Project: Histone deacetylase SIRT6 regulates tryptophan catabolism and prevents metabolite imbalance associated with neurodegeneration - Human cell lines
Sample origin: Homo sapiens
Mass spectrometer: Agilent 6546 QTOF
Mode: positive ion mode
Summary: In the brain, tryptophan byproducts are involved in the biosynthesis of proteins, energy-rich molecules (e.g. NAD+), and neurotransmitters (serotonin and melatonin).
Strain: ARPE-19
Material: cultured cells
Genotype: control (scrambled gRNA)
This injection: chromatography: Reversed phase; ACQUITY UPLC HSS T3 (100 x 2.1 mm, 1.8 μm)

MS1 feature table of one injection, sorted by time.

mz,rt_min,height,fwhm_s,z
508.187,15.74,3.1e4,4,-
763.515,15.74,2.0e4,85,-
429.260,15.78,2.2e4,6,-
633.148,15.80,9.1e4,8,1
649.122,15.80,6.3e4,8,-
650.123,15.80,4.3e4,8,-
656.224,15.80,4.1e4,8,1
651.121,15.80,3.0e4,8,1
336.310,15.87,6.7e4,6,-
959.684,15.87,4.7e4,6,1
320.315,15.87,4.0e4,6,1
357.239,15.87,2.9e4,6,-
622.508,15.87,2.6e4,58,1
292.284,15.87,2.2e4,6,-
313.213,15.87,1.9e4,6,-
573.432,15.89,4.0e4,6,1
568.477,15.89,3.5e4,9,1
413.286,15.89,3.2e4,18,-
457.312,15.91,2.6e4,16,1
415.041,15.91,2.0e4,8,-
393.306,15.91,1.6e4,11,-
736.541,15.95,7.9e4,119,1
185.114,15.95,6.0e4,199,-
427.244,15.97,2.6e4,6,-
659.285,15.97,2.1e4,5,-
283.093,15.99,2.3e4,155,-
751.516,16.03,5.8e4,15,1
746.560,16.03,3.2e4,15,-
453.291,16.03,1.9e4,16,2
450.814,16.03,1.6e4,16,2
501.338,16.05,2.5e4,15,1
429.259,16.07,1.9e4,6,-
703.539,16.10,3.7e4,18,1
723.464,16.10,2.0e4,16,-
839.568,16.10,1.6e4,15,1
665.469,16.12,2.4e4,18,-
659.512,16.14,6.1e4,16,1
795.542,16.14,2.1e4,15,1
686.540,16.14,2.1e4,16,-
529.406,16.16,5.6e4,6,1
524.451,16.16,4.7e4,9,1
615.486,16.18,8.5e4,16,1
500.393,16.18,3.3e4,8,1
549.374,16.18,3.0e4,9,1
412.341,16.20,1.0e5,8,1
396.346,16.20,8.7e4,8,1
484.399,16.20,8.1e4,6,1
433.270,16.20,7.3e4,8,1
368.315,16.20,6.7e4,8,1
456.367,16.20,5.8e4,6,1
389.244,16.20,5.3e4,8,1
707.490,16.22,1.4e5,15,-
702.534,16.22,7.7e4,15,-
724.504,16.22,2.5e4,46,-
635.128,16.22,1.9e4,5,-
533.392,16.24,6.0e4,16,-
548.363,16.24,2.5e4,16,-
679.438,16.26,3.6e4,16,1
439.381,16.28,8.1e4,16,-
377.325,16.28,3.9e4,16,1
334.331,16.28,3.1e4,18,1
333.299,16.28,2.0e4,19,-
406.388,16.28,1.6e4,19,-
468.414,16.28,1.6e4,16,-
635.411,16.30,5.4e4,16,1
642.513,16.30,3.6e4,15,1
591.385,16.35,7.6e4,15,1
598.487,16.35,6.0e4,15,1
447.250,16.37,1.8e4,5,-
554.461,16.39,9.9e4,16,1
547.359,16.39,8.3e4,16,-
503.333,16.41,8.2e4,16,1
350.326,16.43,1.2e5,16,1
415.281,16.43,6.0e4,16,1
371.255,16.43,5.5e4,18,-
459.307,16.43,5.0e4,16,1
485.380,16.45,8.3e4,8,1
480.425,16.45,3.5e4,9,1
425.286,16.49,7.4e4,6,1
461.322,16.49,5.3e4,6,1
911.726,16.49,3.1e4,94,1
284.910,16.49,2.8e4,115,-
440.373,16.49,2.5e4,5,-
427.302,16.49,1.8e4,26,-
448.362,16.49,1.6e4,5,-
915.760,16.51,1.3e5,112,1
707.167,16.51,9.7e4,10,1
889.744,16.51,8.7e4,110,1
417.296,16.51,6.0e4,6,-
730.243,16.51,5.7e4,9,1
723.141,16.51,5.6e4,10,1
941.775,16.51,5.0e4,95,1
702.212,16.51,2.3e4,9,1
352.897,16.51,2.0e4,114,-
937.743,16.51,2.0e4,95,-
881.682,16.51,1.9e4,88,1
885.710,16.51,1.9e4,99,1
505.347,16.51,1.7e4,6,-
373.270,16.53,5.2e4,5,-
909.713,16.53,5.1e4,91,1
842.690,16.53,1.9e4,90,1
913.742,16.53,1.7e4,95,1
883.696,16.58,3.1e4,100,1
697.557,16.58,1.7e4,41,1
541.364,16.58,1.7e4,26,1
129.987,16.60,5.4e4,117,-
226.951,16.64,6.4e4,107,-
158.964,16.64,6.0e4,163,-
429.239,16.66,5.7e4,8,1
391.283,16.66,5.4e4,8,1
464.372,16.66,5.0e4,9,1
803.541,16.66,3.8e4,6,1
326.876,16.68,1.7e4,88,-
907.698,16.70,1.7e4,91,-
270.278,16.74,5.9e4,5,-
265.962,16.74,2.4e4,91,-
441.354,16.76,8.1e4,8,1
464.430,16.76,2.1e4,8,-
416.372,16.81,6.1e4,8,1
841.687,16.83,3.2e4,89,-
765.531,16.83,2.5e4,21,1
316.847,16.83,1.9e4,94,-
867.702,16.83,1.6e4,93,-
935.728,16.85,1.9e4,100,-
721.505,16.87,6.9e4,23,1
716.550,16.87,3.4e4,21,1
677.479,16.89,1.1e5,21,1
582.206,16.89,8.8e4,5,1
672.524,16.89,7.5e4,21,1
575.104,16.89,6.5e4,5,1
255.933,16.89,2.9e4,99,-
554.175,16.89,2.3e4,5,-
693.454,16.89,2.1e4,19,-
628.498,16.93,1.0e5,21,1
605.402,16.95,3.1e4,19,1
649.428,16.95,2.3e4,21,1
561.375,16.99,3.9e4,23,1
325.271,17.01,1.0e5,13,1
186.221,17.01,5.7e4,124,-
517.349,17.01,3.7e4,14,1
429.297,17.01,3.0e4,14,1
385.271,17.01,2.9e4,13,1
473.323,17.04,2.6e4,23,1
464.430,17.04,2.0e4,19,1
365.345,17.04,1.7e4,26,-
130.159,17.08,1.4e5,185,-
171.185,17.08,6.5e4,39,-
577.479,17.10,1.6e4,31,1
304.299,17.14,4.3e4,76,-
397.328,17.14,4.1e4,9,1
700.556,17.14,3.0e4,16,1
420.404,17.16,7.3e4,10,1
656.529,17.18,6.2e4,11,1
123.100,17.20,1.9e4,50,-
516.424,17.22,3.1e4,9,1
732.223,17.22,1.9e4,9,1
600.554,17.22,1.6e4,18,-
348.346,17.24,7.2e4,13,1
240.180,17.24,5.1e4,15,1
598.487,17.24,4.2e4,13,1
904.758,17.24,3.8e4,11,1
143.154,17.24,2.8e4,35,-
948.785,17.24,1.7e4,10,1
686.540,17.24,1.6e4,18,1
466.409,17.26,1.3e5,16,1
510.435,17.26,1.2e5,16,1
932.789,17.26,1.1e5,10,1
59.060,17.26,9.8e4,15,-
864.763,17.26,9.3e4,10,1
964.851,17.26,8.6e4,8,1
906.773,17.26,7.9e4,10,1
364.341,17.26,6.7e4,25,-
554.461,17.26,6.4e4,15,1
710.643,17.26,5.6e4,11,1
960.818,17.26,4.8e4,10,1
544.456,17.26,4.7e4,9,1
892.793,17.26,4.6e4,10,1
890.774,17.26,4.5e4,11,1
958.805,17.26,4.2e4,11,1
908.786,17.26,4.0e4,10,1
936.818,17.26,4.0e4,10,1
910.803,17.26,3.3e4,10,1
930.773,17.26,3.3e4,11,1
740.674,17.26,3.0e4,11,1
113.071,17.26,3.0e4,13,-
91.123,17.26,2.9e4,9,-
642.513,17.26,2.8e4,14,1
766.688,17.26,2.7e4,10,1
754.653,17.26,2.6e4,10,1
740.638,17.26,2.6e4,10,1
196.154,17.26,2.4e4,15,-
284.206,17.26,2.4e4,18,-
726.624,17.26,2.3e4,10,1
950.800,17.26,2.2e4,10,-
684.626,17.26,2.2e4,11,1
976.815,17.26,2.2e4,10,1
768.667,17.26,2.2e4,10,1
738.660,17.26,1.9e4,10,1
951.821,17.26,1.9e4,8,1
237.053,17.26,1.8e4,9,-
